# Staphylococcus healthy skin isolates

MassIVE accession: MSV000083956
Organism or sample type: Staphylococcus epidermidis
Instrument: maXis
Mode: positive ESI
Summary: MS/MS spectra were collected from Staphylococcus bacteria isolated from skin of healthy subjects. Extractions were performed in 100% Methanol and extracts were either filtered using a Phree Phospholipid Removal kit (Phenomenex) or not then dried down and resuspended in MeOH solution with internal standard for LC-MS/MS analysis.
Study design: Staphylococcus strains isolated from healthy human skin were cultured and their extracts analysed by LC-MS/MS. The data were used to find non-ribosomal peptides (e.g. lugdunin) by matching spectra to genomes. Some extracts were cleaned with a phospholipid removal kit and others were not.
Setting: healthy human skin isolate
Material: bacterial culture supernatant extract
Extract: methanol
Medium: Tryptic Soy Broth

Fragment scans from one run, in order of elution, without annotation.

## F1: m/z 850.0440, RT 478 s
(808.003 100) | (675.979 22) | (809.009 17) | (328.015 15) | (553.013 15) | (325.192 14) | (184.897 13) | (543.983 13) | (656.988 12) | (809.947 12) | (552.009 11) | (319.941 11) | (810.002 11) | (228.953 9) | (299.934 9) | (565.968 9) | (675.929 9) | (521.344 9)

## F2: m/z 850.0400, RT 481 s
(808.009 100) | (807.899 20) | (523.940 19) | (563.972 19) | (289.101 16) | (245.927 15) | (676.000 13) | (234.962 12) | (675.947 12) | (809.017 12) | (483.021 11) | (281.843 11) | (320.914 11) | (298.934 10) | (267.992 10) | (593.554 10) | (635.979 10) | (452.952 9)

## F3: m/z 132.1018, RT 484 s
(132.103 100) | (86.097 81)

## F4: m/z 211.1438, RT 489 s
(211.147 100)

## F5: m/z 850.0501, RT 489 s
(808.004 100) | (807.956 48) | (676.018 35) | (236.961 23) | (809.981 20) | (635.971 19) | (339.931 18) | (173.989 18) | (192.134 18) | (299.912 17) | (302.180 15) | (535.428 15) | (655.931 14) | (248.903 14) | (675.979 14) | (563.916 12) | (227.935 12) | (322.927 12)

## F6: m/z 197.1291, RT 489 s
(197.132 100) | (91.054 8) | (168.067 8) | (169.136 6) | (169.111 1)

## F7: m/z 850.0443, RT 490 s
(808.006 100) | (850.053 63) | (809.005 27) | (675.986 22) | (848.479 18) | (807.914 18) | (319.937 16) | (216.961 16) | (344.170 15) | (655.990 15) | (254.976 15) | (552.512 14) | (593.978 14) | (808.934 14) | (227.933 14) | (446.751 13) | (355.066 13) | (451.954 13)

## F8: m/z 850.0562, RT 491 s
(808.008 100) | (675.974 31) | (807.940 28) | (847.531 19) | (655.969 16) | (175.988 15) | (554.046 14) | (563.992 13) | (328.993 11) | (319.944 10) | (339.939 9) | (845.532 9) | (847.485 9) | (209.966 8) | (369.760 8) | (392.056 8) | (846.521 8) | (212.006 8)

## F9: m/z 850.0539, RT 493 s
(807.993 100) | (850.054 45) | (563.958 17) | (451.227 13) | (451.958 13) | (810.003 12) | (167.938 12) | (675.987 12) | (808.060 12) | (319.930 11) | (675.765 11) | (807.758 11) | (329.963 10) | (319.231 10) | (808.982 10) | (479.681 9) | (226.137 9) | (807.637 9)

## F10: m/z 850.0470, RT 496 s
(807.985 100) | (850.057 47) | (228.913 20) | (807.905 17) | (247.987 17) | (675.983 17) | (225.936 16) | (262.984 16) | (694.003 16) | (320.907 15) | (561.949 15) | (292.915 14) | (524.949 14) | (462.976 14) | (783.535 13) | (371.976 13) | (809.018 13) | (431.944 13)

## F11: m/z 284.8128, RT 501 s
(85.104 100) | (186.149 88) | (109.005 82) | (243.111 20)

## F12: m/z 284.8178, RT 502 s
(261.900 100) | (284.819 36)

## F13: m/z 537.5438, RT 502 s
(282.279 100) | (283.284 17) | (281.252 10) | (268.805 9) | (281.301 8) | (219.074 8) | (282.202 6) | (310.317 5) | (283.251 5) | (254.218 5) | (339.764 5) | (535.385 5) | (299.288 4) | (324.973 4) | (255.138 4) | (257.144 4) | (420.238 4) | (251.128 4)

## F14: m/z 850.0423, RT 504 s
(808.000 100) | (850.040 57) | (809.014 40) | (175.984 23) | (807.894 18) | (299.274 17) | (282.816 16) | (651.935 15) | (446.990 14) | (508.859 14) | (675.988 14) | (245.927 13) | (246.919 13) | (297.930 12) | (346.999 12) | (483.022 12) | (563.876 12) | (608.015 12)

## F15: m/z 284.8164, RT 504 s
(121.102 100) | (283.265 95) | (230.864 90) | (261.897 81) | (227.088 78) | (130.147 69) | (283.229 51)

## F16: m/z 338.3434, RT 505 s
(321.320 100) | (199.135 91) | (241.041 81) | (282.258 65) | (321.297 55) | (308.909 33)

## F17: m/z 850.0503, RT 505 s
(807.996 100) | (809.011 35) | (850.046 25) | (245.940 18) | (675.963 17) | (543.968 13) | (807.861 12) | (394.963 12) | (551.472 10) | (808.940 9) | (310.820 9) | (695.992 9) | (481.015 8) | (695.958 8) | (655.959 8) | (155.983 7) | (538.858 7) | (334.787 7)

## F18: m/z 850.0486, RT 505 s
(807.978 100) | (675.965 24) | (677.980 22) | (809.021 22) | (268.929 21) | (299.931 20) | (319.933 19) | (676.003 15) | (117.094 13) | (460.989 13) | (466.253 13) | (234.965 13) | (807.902 12) | (411.931 12) | (808.972 11) | (300.799 11) | (423.186 10) | (236.927 10)

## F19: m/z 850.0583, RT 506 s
(807.998 100) | (850.048 62) | (808.988 24) | (675.980 22) | (471.973 21) | (543.982 21) | (186.950 17) | (194.003 16) | (227.909 16) | (256.967 15) | (337.943 15) | (543.904 15) | (482.002 15) | (451.949 14) | (242.839 14) | (284.802 14) | (564.009 13) | (327.909 13)

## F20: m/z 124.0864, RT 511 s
(124.087 100) | (124.037 12) | (124.398 4)

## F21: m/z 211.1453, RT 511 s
(211.144 100) | (183.149 8)

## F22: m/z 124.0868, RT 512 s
(124.087 100) | (95.049 8)

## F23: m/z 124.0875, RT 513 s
(124.087 100) | (124.025 15) | (123.090 11) | (123.070 7)

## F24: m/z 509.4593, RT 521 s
(227.120 100) | (109.100 76) | (469.755 73) | (239.245 61) | (101.074 60) | (175.127 52) | (329.275 52) | (342.786 43) | (506.567 39) | (229.146 27)

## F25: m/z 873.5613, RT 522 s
(873.558 100) | (617.324 18) | (271.232 11) | (645.339 11) | (405.138 9) | (310.198 9) | (272.225 8) | (179.179 7) | (207.120 7) | (365.086 7) | (439.074 6) | (646.347 6) | (429.260 6) | (659.015 5) | (347.063 5) | (300.226 5) | (264.991 5) | (707.074 5)

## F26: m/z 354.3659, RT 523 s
(354.370 100) | (313.307 17) | (284.292 15) | (123.077 7) | (285.309 7) | (352.358 7) | (101.093 5) | (313.273 5) | (295.284 5) | (225.069 4) | (331.296 4) | (177.153 4) | (332.337 4) | (286.288 4) | (333.817 4) | (277.285 3) | (97.090 2) | (285.257 2)

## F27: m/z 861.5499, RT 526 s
(415.175 100) | (527.301 89) | (471.243 64) | (693.361 42) | (749.419 40) | (528.308 37) | (750.431 30) | (637.297 27) | (731.416 22) | (471.202 21) | (581.231 20) | (163.108 19) | (620.288 18) | (619.289 17) | (694.369 17) | (675.359 14) | (219.170 14) | (732.415 13)

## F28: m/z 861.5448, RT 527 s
(693.357 100) | (415.166 81) | (471.240 69) | (471.215 63) | (472.241 51) | (527.312 48) | (259.167 43) | (750.456 43) | (749.461 36) | (323.099 35) | (751.426 30) | (637.278 26) | (416.186 25) | (859.582 25) | (259.130 24) | (529.303 24) | (675.342 23) | (528.305 23)

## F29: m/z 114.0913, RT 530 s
(114.091 100) | (114.031 12) | (114.064 9)

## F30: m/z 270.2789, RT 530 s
(254.099 100) | (228.962 58) | (97.100 55)

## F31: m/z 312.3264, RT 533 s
(312.330 100) | (271.246 11) | (270.264 10) | (278.277 9) | (256.260 7) | (254.093 6) | (97.061 5)

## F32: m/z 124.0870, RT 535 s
(124.089 100) | (76.235 5)

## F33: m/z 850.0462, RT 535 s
(808.001 100) | (850.041 47) | (807.913 14) | (319.927 14) | (227.938 9) | (328.974 8) | (809.019 8) | (287.941 8) | (675.988 8) | (807.845 8) | (808.951 8) | (266.934 7) | (271.989 7) | (246.913 7) | (808.130 6) | (196.985 6) | (256.966 6) | (320.922 6)

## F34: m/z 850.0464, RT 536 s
(808.012 100) | (850.041 58) | (808.995 32) | (676.005 18) | (807.810 14) | (807.902 9) | (248.913 9) | (226.174 9) | (277.924 8) | (255.940 8) | (451.962 8) | (551.429 8) | (576.218 8) | (593.533 8) | (267.005 8) | (573.990 8) | (564.954 8) | (219.098 7)

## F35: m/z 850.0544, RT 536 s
(808.001 100) | (675.975 21) | (431.940 18) | (101.076 17) | (809.025 16) | (807.800 13) | (319.916 13) | (563.963 13) | (166.918 12) | (552.010 12) | (808.982 11) | (655.991 11) | (320.912 10) | (808.890 10) | (216.985 10) | (318.903 9) | (543.973 9) | (695.891 9)

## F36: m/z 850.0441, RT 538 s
(807.996 100) | (850.037 66) | (808.986 23) | (328.980 22) | (675.983 21) | (808.924 17) | (461.978 15) | (807.890 14) | (379.017 13) | (117.098 12) | (431.936 11) | (592.507 11) | (360.948 11) | (471.970 11) | (608.420 10) | (655.975 10) | (679.401 10) | (118.091 10)

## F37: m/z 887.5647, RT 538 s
(887.573 100) | (631.330 21) | (659.358 15) | (313.265 11) | (660.359 11) | (608.261 8) | (843.977 8) | (542.468 7) | (108.038 7) | (620.555 7) | (185.043 7) | (405.132 7) | (97.028 6) | (717.427 6) | (138.082 6) | (603.321 6) | (345.262 5) | (885.664 5)

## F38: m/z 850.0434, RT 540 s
(808.004 100) | (850.054 29) | (685.416 28) | (675.998 23) | (807.932 16) | (664.459 13) | (807.887 13) | (447.286 11) | (808.989 11) | (131.017 10) | (182.157 10) | (471.956 10) | (227.928 9) | (185.119 9) | (351.923 9) | (809.035 9) | (655.977 8) | (684.471 8)

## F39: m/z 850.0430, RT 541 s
(807.998 100) | (850.039 32) | (808.995 31) | (543.955 23) | (685.433 21) | (189.067 11) | (807.906 11) | (583.986 11) | (471.966 10) | (664.379 10) | (348.989 10) | (258.963 9) | (607.420 9) | (307.255 8) | (249.915 8) | (187.080 8) | (186.052 8) | (267.015 7)

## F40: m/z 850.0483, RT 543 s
(808.005 100) | (850.050 71) | (808.973 35) | (299.916 30) | (685.441 25) | (675.973 23) | (809.028 22) | (807.778 20) | (664.460 20) | (245.939 19) | (161.035 19) | (677.462 17) | (791.002 16) | (348.993 14) | (585.007 13) | (551.310 12) | (676.938 12) | (320.925 12)

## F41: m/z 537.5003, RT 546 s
(537.497 100) | (282.278 24) | (95.086 14) | (284.285 12) | (109.101 12) | (232.031 11) | (95.064 10) | (385.226 10) | (153.048 10) | (283.289 9) | (326.967 9) | (239.239 8) | (179.178 8) | (208.914 8) | (343.749 7) | (372.147 6) | (422.230 4) | (329.882 4)

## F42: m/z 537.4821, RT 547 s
(537.488 100) | (282.278 19) | (95.082 11) | (281.290 6) | (240.241 6) | (477.297 5) | (181.873 5) | (113.132 4) | (282.351 3) | (141.168 3) | (475.290 3) | (535.249 2) | (533.833 2) | (165.151 1)

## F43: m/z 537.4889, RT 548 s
(537.486 100) | (239.230 13) | (147.078 12) | (282.274 10) | (281.289 10) | (535.378 9) | (109.090 9) | (221.222 9) | (123.115 8) | (491.233 8) | (498.256 7) | (125.131 7) | (282.987 7) | (535.333 7) | (248.253 6) | (311.284 6) | (437.332 6) | (479.306 5)

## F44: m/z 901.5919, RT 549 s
(901.587 100) | (645.342 15) | (313.279 6) | (617.307 6) | (299.257 6) | (646.348 5) | (618.313 5) | (259.170 5) | (314.271 4) | (272.223 4) | (405.146 4) | (659.357 4) | (687.376 4) | (301.264 3) | (215.193 3) | (300.254 3) | (898.648 3) | (897.624 3)

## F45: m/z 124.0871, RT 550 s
(124.089 100) | (124.060 19) | (123.090 14) | (123.071 4) | (124.041 4)

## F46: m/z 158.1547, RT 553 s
(158.151 100) | (116.963 10)

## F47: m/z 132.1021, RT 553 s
(132.101 100) | (86.094 20)

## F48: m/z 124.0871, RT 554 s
(124.087 100) | (124.063 15) | (124.208 3) | (123.735 3) | (124.297 1) | (124.402 1)

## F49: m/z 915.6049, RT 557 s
(915.607 100) | (645.339 20) | (299.264 9) | (405.136 8) | (673.392 7) | (673.358 7) | (327.290 6) | (675.393 6) | (553.507 5) | (551.492 4) | (674.380 4) | (646.325 4) | (388.013 4) | (913.582 3) | (111.115 3) | (851.133 3) | (146.056 3) | (561.240 3)

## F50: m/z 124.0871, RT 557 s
(124.090 100) | (97.297 11)

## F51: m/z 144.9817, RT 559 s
(121.969 100) | (144.980 87) | (103.953 8)

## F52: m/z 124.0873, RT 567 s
(124.088 100) | (124.067 16) | (123.080 4)

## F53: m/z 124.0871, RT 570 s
(124.088 100) | (124.059 13) | (123.098 10) | (123.965 6)

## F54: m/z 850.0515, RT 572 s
(807.999 100) | (850.044 21) | (808.999 15) | (675.983 14) | (810.012 9) | (281.053 8) | (807.887 8) | (299.072 8) | (429.095 7) | (407.183 7) | (340.927 7) | (355.062 7) | (583.961 7) | (496.976 6) | (374.109 6) | (674.758 6) | (386.709 6) | (469.970 6)

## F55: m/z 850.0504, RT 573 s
(807.989 100) | (850.048 68) | (675.990 33) | (809.015 30) | (373.101 18) | (445.123 17) | (354.263 15) | (655.588 14) | (415.106 12) | (343.001 12) | (248.992 11) | (257.922 10) | (481.277 10) | (452.944 10) | (816.233 10) | (679.416 9) | (125.097 9) | (431.972 9)

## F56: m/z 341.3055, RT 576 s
(341.308 100) | (268.274 13) | (321.260 13) | (339.222 11) | (284.291 11) | (297.104 11) | (285.279 9) | (339.344 5) | (324.081 5)

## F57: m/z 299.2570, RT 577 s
(101.066 100) | (261.224 17)

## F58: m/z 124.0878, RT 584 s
(124.086 100) | (123.094 12) | (123.954 6) | (124.450 2) | (124.363 2) | (124.389 2)

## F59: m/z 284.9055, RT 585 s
(261.879 100) | (262.891 32) | (233.886 29) | (279.903 29) | (279.873 24) | (175.865 23) | (197.127 18) | (243.861 18) | (281.864 17) | (280.911 15) | (238.873 12) | (264.967 10) | (263.892 9) | (251.305 7) | (256.857 5)

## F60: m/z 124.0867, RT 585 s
(124.087 100) | (123.091 13) | (124.302 4)

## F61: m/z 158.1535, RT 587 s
(158.150 100) | (133.962 19) | (136.187 15)

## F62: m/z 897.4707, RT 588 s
(563.228 100) | (619.292 60) | (729.293 54) | (564.226 48) | (785.357 29) | (675.336 29) | (620.290 22) | (730.284 19) | (415.159 16) | (163.109 15) | (676.346 13) | (731.370 13) | (219.175 11) | (471.235 11) | (711.294 9) | (677.335 9) | (619.176 8) | (205.126 8)

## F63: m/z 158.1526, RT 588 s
(158.154 100)

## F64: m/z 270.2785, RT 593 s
(270.277 100) | (153.100 14)

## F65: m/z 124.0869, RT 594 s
(124.087 100) | (123.091 14) | (124.048 3) | (124.119 3) | (123.963 3)

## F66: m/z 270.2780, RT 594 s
(227.120 100) | (254.250 86) | (184.896 53) | (191.998 53) | (211.135 49)

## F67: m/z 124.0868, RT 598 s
(115.963 100) | (124.089 52) | (116.972 24) | (113.965 20) | (98.960 13) | (97.956 13) | (101.936 11) | (114.966 9) | (90.942 7) | (81.934 6) | (116.929 6) | (107.060 5) | (117.962 5) | (116.117 5) | (107.952 4)

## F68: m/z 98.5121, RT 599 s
(97.010 100) | (88.008 27) | (87.000 25) | (87.061 21)
